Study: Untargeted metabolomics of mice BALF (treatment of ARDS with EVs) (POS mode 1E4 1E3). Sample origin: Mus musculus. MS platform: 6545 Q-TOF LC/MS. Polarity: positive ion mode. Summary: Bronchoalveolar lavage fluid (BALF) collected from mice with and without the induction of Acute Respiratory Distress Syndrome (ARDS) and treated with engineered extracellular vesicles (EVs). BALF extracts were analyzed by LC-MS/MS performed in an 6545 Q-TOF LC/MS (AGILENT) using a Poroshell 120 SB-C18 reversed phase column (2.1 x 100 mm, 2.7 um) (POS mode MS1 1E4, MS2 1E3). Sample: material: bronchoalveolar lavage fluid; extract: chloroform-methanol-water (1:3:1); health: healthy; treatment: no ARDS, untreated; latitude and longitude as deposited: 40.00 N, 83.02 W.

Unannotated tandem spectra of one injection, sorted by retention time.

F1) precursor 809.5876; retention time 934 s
184.0745:8 237.7449:1 313.3446:2 715.0162:2 750.5097:3 777.0214:1 792.5215:4 800.3384:2 808.0224:1 809.5869:100

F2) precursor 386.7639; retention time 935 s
57.0692:5 86.0950:11 95.0846:4 293.1782:5 295.1955:100 296.1972:14

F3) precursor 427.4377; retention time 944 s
99.0605:4 251.2697:2 283.2801:4 339.3423:3 363.1759:3 395.4055:18 396.4127:2 404.2424:2 411.7535:6 427.4366:100

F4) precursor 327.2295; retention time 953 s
89.0567:100 121.0972:39 141.1287:26 156.1373:28 161.0972:89 239.0944:60 277.8340:23 283.0541:50 295.9547:66 297.0684:34

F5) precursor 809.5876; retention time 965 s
146.9803:1 184.0721:1 491.3154:1 626.5026:1 750.4908:1 760.3961:1 777.4963:1 780.5323:1 793.6866:1 809.5880:100

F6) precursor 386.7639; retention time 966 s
86.0966:25 124.9989:5 162.9469:6 163.0165:4 293.1779:11 294.1834:4 295.1953:100 296.1990:15

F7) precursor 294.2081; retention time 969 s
112.0381:14 199.8673:28 234.1574:22 276.1914:5 276.2501:23 276.8776:19 294.2040:100

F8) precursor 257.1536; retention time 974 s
57.0310:9 80.9493:31 84.9599:100 84.9817:10 104.9395:46 107.0849:60 161.1335:37 193.0382:46 214.8604:11 257.1556:60

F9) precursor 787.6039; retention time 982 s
184.0738:100 185.0760:12 787.6034:12

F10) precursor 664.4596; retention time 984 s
89.0614:14 133.0854:12 439.2109:13 495.2678:31 496.2696:65 551.3426:10 552.3339:100 607.3932:12 608.3965:80 664.4655:35

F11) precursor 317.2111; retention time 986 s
56.0796:2 117.1113:5 178.9225:3 234.0499:15 261.1490:9 285.1277:4 299.1554:12 299.2716:8 300.2094:4 317.2111:100

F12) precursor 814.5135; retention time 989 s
57.0684:7 86.0959:8 146.9821:10 185.0752:4 573.4859:13 695.4542:6 697.4825:25 698.4776:8 756.5513:100 757.5538:19

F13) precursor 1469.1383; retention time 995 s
184.0739:72 185.0757:6 733.5640:4 734.5719:46 735.5728:47 736.5806:9 748.5847:4 1279.5892:5 1469.1384:100

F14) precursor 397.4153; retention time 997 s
71.0842:6 85.1038:4 100.0615:4 130.1603:10 181.1571:4 235.1360:4 242.2857:18 319.1988:4 337.1799:3 397.4178:100

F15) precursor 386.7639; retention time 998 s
85.1014:7 86.0974:21 195.1450:4 293.1801:8 295.1959:100 296.1990:30

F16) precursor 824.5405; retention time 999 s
86.0975:5 146.9830:23 478.3286:5 573.4854:12 697.4787:16 756.5521:100 757.5615:8

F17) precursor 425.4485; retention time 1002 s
57.0708:4 71.0843:1 85.1034:2 186.2227:14 214.2543:14 265.1919:1 425.4484:100

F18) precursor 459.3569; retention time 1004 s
130.1003:3 130.1136:1 382.3597:4 390.8727:2 403.2157:2 443.7538:20 444.8381:2 449.9030:1 457.2650:1 459.3547:100

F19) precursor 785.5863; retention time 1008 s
184.0698:2 360.3082:5 595.3527:2 728.5154:2 737.4178:3 762.8542:4 763.1676:3 780.3096:3 781.4604:2 785.5872:100

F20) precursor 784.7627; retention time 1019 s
86.0970:7 146.9824:5 184.0740:88 185.0783:6 360.3247:12 447.4300:100 448.4307:9 601.5151:5

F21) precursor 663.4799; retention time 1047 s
57.0684:9 67.0546:4 119.1029:4 363.3395:5 495.2654:23 497.3889:4 519.3726:7 551.3286:16 607.3913:12 663.4795:100

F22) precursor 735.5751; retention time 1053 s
184.0744:100 185.0775:13 735.5756:12

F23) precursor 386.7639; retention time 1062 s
57.0704:4 86.0957:16 163.0154:7 293.1793:13 294.1837:7 295.1956:100 296.1986:16 323.2236:6

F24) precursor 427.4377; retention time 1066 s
133.0832:3 338.9854:1 339.3480:10 357.3559:1 372.9850:2 377.1369:3 380.9041:2 395.4059:11 396.2115:1 427.4357:100

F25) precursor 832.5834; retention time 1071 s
86.0943:28 146.9822:37 184.0734:44 478.3310:11 506.1307:16 649.5177:68 680.1667:16 772.4969:10 773.5097:31 832.5829:100

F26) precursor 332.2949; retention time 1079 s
123.1047:40 133.0403:28 169.0513:68 177.9710:31 226.9845:39 253.2135:27 256.9989:33 274.8940:27 284.9115:40 332.2950:100

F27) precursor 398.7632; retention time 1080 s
319.1978:5 320.2461:1 334.1642:3 346.0776:1 366.8943:2 366.9124:2 366.9871:2 367.1387:3 382.2429:5 398.7643:100

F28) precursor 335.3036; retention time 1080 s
55.0526:9 238.8900:12 284.8400:6 284.9228:6 285.9268:8 289.0067:13 294.0164:17 305.0450:5 307.1204:11 335.3031:100

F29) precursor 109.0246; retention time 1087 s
59.0092:4 76.9278:14 76.9968:2 79.0139:31 89.0177:2 101.0055:2 107.0063:5 109.0245:100

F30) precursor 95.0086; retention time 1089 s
60.9858:4 75.0009:3 76.9989:8 92.9924:12 95.0091:100

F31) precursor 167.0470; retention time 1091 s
58.9422:24 74.9323:17 84.9592:28 88.9532:100 104.9489:27 105.0094:81 105.0313:19 135.0210:25 136.9828:37 137.0372:23

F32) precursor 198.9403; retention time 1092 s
84.9594:100 95.0850:11 136.9805:21 136.9976:11 138.9693:12 150.9976:12 152.9058:18 166.9374:10 167.0473:11 178.9519:11

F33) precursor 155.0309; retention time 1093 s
61.0386:7 84.9582:11 95.0062:8 122.9304:28 123.0037:100 136.9265:5 138.9624:6 145.9685:5 155.0292:65

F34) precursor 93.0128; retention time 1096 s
62.9818:2 62.9901:5 74.9296:1 75.0022:21 75.0458:1 76.9741:8 84.9586:10 86.9752:3 93.0128:100

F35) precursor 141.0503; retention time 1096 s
76.9284:61 76.9993:27 79.0132:100 82.9603:17 95.0100:11 96.9287:9 107.0098:8 109.0247:37 111.9893:8 123.0026:11

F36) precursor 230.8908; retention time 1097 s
84.9571:20 156.8907:8 198.9421:100 198.9878:26 199.0149:19 212.9191:7 213.0002:18 213.0315:8 214.9305:13 230.8904:67

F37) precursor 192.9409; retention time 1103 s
55.0560:14 82.9506:17 84.9595:100 96.9368:12 128.9636:10 129.0386:14 130.9585:13 131.0109:80 161.0208:19 172.9311:11

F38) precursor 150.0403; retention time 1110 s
55.9346:13 87.9608:35 102.9478:41 104.9633:16 116.9859:20 117.9716:100 117.9874:51 119.9872:59 132.0272:26 150.0387:74

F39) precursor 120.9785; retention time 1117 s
84.9596:14 88.9530:100 91.0330:11 93.0130:26 102.9727:10 103.0038:5 103.0356:6 104.9380:4 120.9786:36

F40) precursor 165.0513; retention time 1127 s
88.9686:8 118.9625:5 132.9036:8 132.9590:100 147.0031:9 147.0418:5 165.0512:42

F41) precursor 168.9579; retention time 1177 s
63.9430:14 118.9545:12 123.0048:25 129.9182:7 136.9323:74 141.0037:30 149.0001:15 150.9131:8 151.0346:27 168.9579:100

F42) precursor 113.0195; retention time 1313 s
60.9859:5 68.9827:11 84.9597:74 87.9357:6 94.9384:5 94.9723:16 95.0090:92 98.9560:9 103.9570:6 113.0196:100

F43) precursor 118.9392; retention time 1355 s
62.9824:6 68.9819:10 74.9527:14 86.9630:6 100.9324:18 101.0086:100 118.9430:24

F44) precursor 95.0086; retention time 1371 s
64.9988:6 71.9632:7 71.9855:1 76.9280:12 76.9621:6 76.9967:1 77.1126:1 92.9912:13 95.0077:100

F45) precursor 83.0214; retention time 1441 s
56.9647:37 78.9838:100

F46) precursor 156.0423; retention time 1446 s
78.9860:55 84.9593:26 97.0598:8 112.0564:25 118.9193:20 119.9525:98 119.9897:5 120.9345:23 125.9640:18 156.0439:100

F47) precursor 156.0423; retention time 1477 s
78.9832:34 84.0492:28 85.9424:26 87.9434:57 100.9334:16 107.9524:16 112.0533:100 128.9572:42 138.9628:34 156.0408:88

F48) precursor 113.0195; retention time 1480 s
64.9970:5 84.9602:29 90.9769:9 92.9925:29 95.0089:85 98.9528:7 113.0193:100

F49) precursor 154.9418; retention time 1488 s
84.9596:12 90.9510:6 92.9655:5 108.9903:6 123.0032:100 124.9635:17 136.9329:57 136.9800:18 137.0311:17 154.9446:11
